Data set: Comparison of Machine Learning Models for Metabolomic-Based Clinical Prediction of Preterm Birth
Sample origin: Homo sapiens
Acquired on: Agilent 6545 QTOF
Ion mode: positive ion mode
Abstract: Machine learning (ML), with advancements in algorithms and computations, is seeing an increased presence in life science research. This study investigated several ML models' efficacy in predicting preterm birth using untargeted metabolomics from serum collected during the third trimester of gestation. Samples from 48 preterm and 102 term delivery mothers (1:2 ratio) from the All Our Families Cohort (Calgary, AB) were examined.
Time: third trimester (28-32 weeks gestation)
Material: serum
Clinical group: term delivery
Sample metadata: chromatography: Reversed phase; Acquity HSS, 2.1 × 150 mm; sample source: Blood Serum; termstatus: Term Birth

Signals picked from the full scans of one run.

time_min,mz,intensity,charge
13.45,145.985,2.7e2,-
13.46,365.135,1.1e3,-
13.47,80.947,2.3e2,-
13.48,388.211,3.3e2,-
13.48,147.952,2.6e2,-
13.51,116.972,3.4e2,-
13.52,70.991,3.3e2,-
13.54,91.009,2.7e2,-
13.54,298.346,2.4e2,-
13.56,180.138,4.9e2,-
13.57,107.966,7.9e2,-
13.57,437.192,3.8e2,-
13.60,147.952,3.0e2,-
13.60,125.972,2.6e2,-
13.61,145.985,3.1e2,-
13.61,285.912,2.5e2,-
13.68,611.183,3.0e2,-
13.68,306.893,2.4e2,-
13.69,298.346,2.7e2,-
13.69,124.964,2.6e2,-
13.70,91.008,3.4e2,-
13.72,102.953,3.0e2,-
13.73,313.234,2.7e2,-
13.75,111.020,3.7e2,-
13.75,285.912,3.4e2,-
13.78,75.945,3.5e2,-
13.79,244.885,3.8e2,-
13.80,494.565,5.9e2,-
13.82,119.125,3.3e2,-
13.82,118.085,2.9e2,-
13.84,252.973,2.6e2,-
13.84,102.954,3.2e2,-
13.85,135.926,3.6e2,-
13.89,124.964,2.8e2,-
13.89,247.166,3.1e2,-
13.95,174.956,3.2e2,-
13.95,57.934,3.1e2,-
13.97,633.148,4.5e2,-
13.99,352.897,3.2e2,-
14.02,311.145,2.8e2,-
14.02,296.294,2.3e2,-
14.03,269.208,4.0e2,-
14.07,426.249,4.7e2,-
14.07,144.963,2.4e2,-
14.08,341.198,5.2e2,-
14.08,708.509,4.1e2,-
14.08,427.245,3.2e2,-
14.08,450.211,3.7e2,-
14.08,252.973,3.0e2,-
14.08,145.985,2.5e2,-
14.09,382.224,5.7e2,-
14.09,388.211,3.9e2,-
14.09,64.016,3.4e2,-
14.10,135.926,3.0e2,-
14.10,90.976,4.0e2,-
14.14,174.956,3.7e2,-
14.15,86.941,3.3e2,-
14.16,91.008,2.4e2,-
14.18,285.912,3.5e2,-
14.19,252.972,3.0e2,-
14.20,124.964,2.6e2,-
14.20,418.328,3.6e2,-
14.21,523.599,5.2e2,-
14.22,86.941,2.6e2,-
14.24,437.192,3.8e2,-
14.25,298.346,2.7e2,-
14.26,135.926,3.1e2,-
14.28,145.985,2.6e2,-
14.29,124.964,3.9e2,-
14.31,252.973,3.3e2,-
14.31,268.263,2.6e2,-
14.33,306.894,3.3e2,-
14.34,90.976,3.7e2,-
14.34,240.232,2.6e2,-
14.35,86.941,3.0e2,-
14.36,313.234,3.3e2,-
14.37,269.208,4.0e2,-
14.37,247.166,2.9e2,-
14.40,80.948,2.5e2,-
14.41,436.341,6.7e2,-
14.41,64.015,3.3e2,-
14.42,144.962,3.1e2,-
14.43,268.264,2.5e2,-
14.45,394.300,3.0e2,-
14.47,313.234,2.5e2,-
14.50,174.956,3.2e2,-
14.51,247.166,3.1e2,-
14.51,101.071,3.5e2,-
14.53,127.972,2.6e2,-
14.56,585.269,6.5e2,-
14.56,145.985,2.5e2,-
14.58,240.232,2.9e2,-
14.59,388.211,3.2e2,-
14.62,708.510,2.7e2,-
14.64,130.159,4.2e2,-
14.67,64.016,3.2e2,-
14.68,282.278,3.5e2,-
14.68,101.071,2.8e2,-
14.69,118.967,3.2e2,-
14.70,123.081,2.9e2,-
14.70,128.963,9.9e2,-
14.70,296.294,4.4e2,-
14.71,147.952,6.4e2,-
14.71,310.310,2.5e2,-
14.71,285.911,7.0e2,-
14.71,241.889,3.5e2,-
14.72,118.086,3.8e2,-
14.72,71.493,3.5e2,-
14.72,59.930,3.0e2,-
14.72,244.885,9.0e2,-
14.72,57.934,6.5e2,-
14.72,70.495,3.7e2,-
14.72,190.978,3.5e2,-
14.73,187.983,8.5e2,-
14.73,135.926,8.3e2,-
14.73,93.503,3.4e2,-
14.73,111.020,1.0e3,-
14.74,494.811,7.9e2,-
14.74,125.972,7.9e2,-
14.74,116.972,7.4e2,-
14.74,112.018,4.3e2,-
14.74,77.940,2.8e2,-
14.75,116.952,1.1e3,-
14.75,78.999,6.7e2,-
14.75,288.904,3.5e2,-
14.75,117.959,1.0e3,-
14.75,92.503,8.9e2,-
14.75,75.945,8.1e2,-
14.75,97.954,3.5e2,-
14.76,160.949,1.1e3,-
14.76,87.936,1.1e3,-
14.76,92.006,7.1e2,-
14.76,252.973,6.1e2,-
14.76,162.945,4.1e2,-
14.76,138.980,7.5e2,-
14.76,453.784,7.3e2,-
14.76,113.947,7.3e2,-
14.76,176.953,6.4e2,-
14.76,86.941,5.8e2,-
14.76,274.881,3.1e2,-
14.77,174.956,9.9e2,-
14.77,102.954,7.2e2,-
14.77,74.938,4.6e2,-
14.77,71.990,4.6e2,-
14.77,247.878,4.5e2,-
14.77,246.880,4.5e2,-
14.77,415.210,3.0e2,-
14.77,165.991,2.8e2,-
14.78,144.962,4.5e2,-
14.78,287.906,4.5e2,-
14.78,163.075,4.3e2,-
14.79,215.889,3.9e2,-
14.80,97.065,2.9e2,-
14.81,123.081,5.0e2,-
14.81,274.273,2.8e2,-
14.84,281.247,3.7e2,-
14.86,663.452,2.8e2,-
14.88,680.478,2.6e2,-
14.89,653.427,2.5e2,-
14.90,423.250,4.6e2,-
14.92,619.489,2.8e2,-
14.96,395.219,4.1e2,-
14.97,380.209,2.8e2,-
15.02,118.123,4.0e2,-
15.05,441.297,6.2e2,-
15.05,430.912,4.0e2,-
15.07,294.939,2.8e2,-
15.10,294.938,3.7e2,-
15.20,925.014,3.0e2,-
15.25,143.033,2.6e2,-
15.28,925.015,2.9e2,-
15.37,294.938,3.0e2,-
15.42,143.033,3.3e2,-
15.42,430.913,2.8e2,-
15.45,925.013,3.3e2,-
15.50,925.014,3.3e2,-
15.57,143.034,2.7e2,-
15.59,925.014,2.9e2,-
15.65,430.911,3.5e2,-
15.67,925.014,2.8e2,-
15.87,338.341,2.5e2,-
15.92,143.033,3.0e2,-
15.96,294.939,3.0e2,-
16.07,294.938,3.0e2,-
16.13,143.033,2.6e2,-
16.14,430.912,2.8e2,-
16.17,925.014,4.0e2,-
16.21,430.911,2.8e2,-
16.28,294.939,2.8e2,-
16.47,294.938,2.7e2,-
16.50,430.912,3.6e2,-
16.61,338.340,2.6e2,-
16.71,430.911,3.6e2,-
16.72,143.033,2.5e2,-
16.77,294.938,2.8e2,-
16.80,143.033,2.7e2,-
16.84,294.938,2.9e2,-
16.99,925.014,3.5e2,-
16.99,430.912,3.1e2,-
17.02,294.938,2.7e2,-
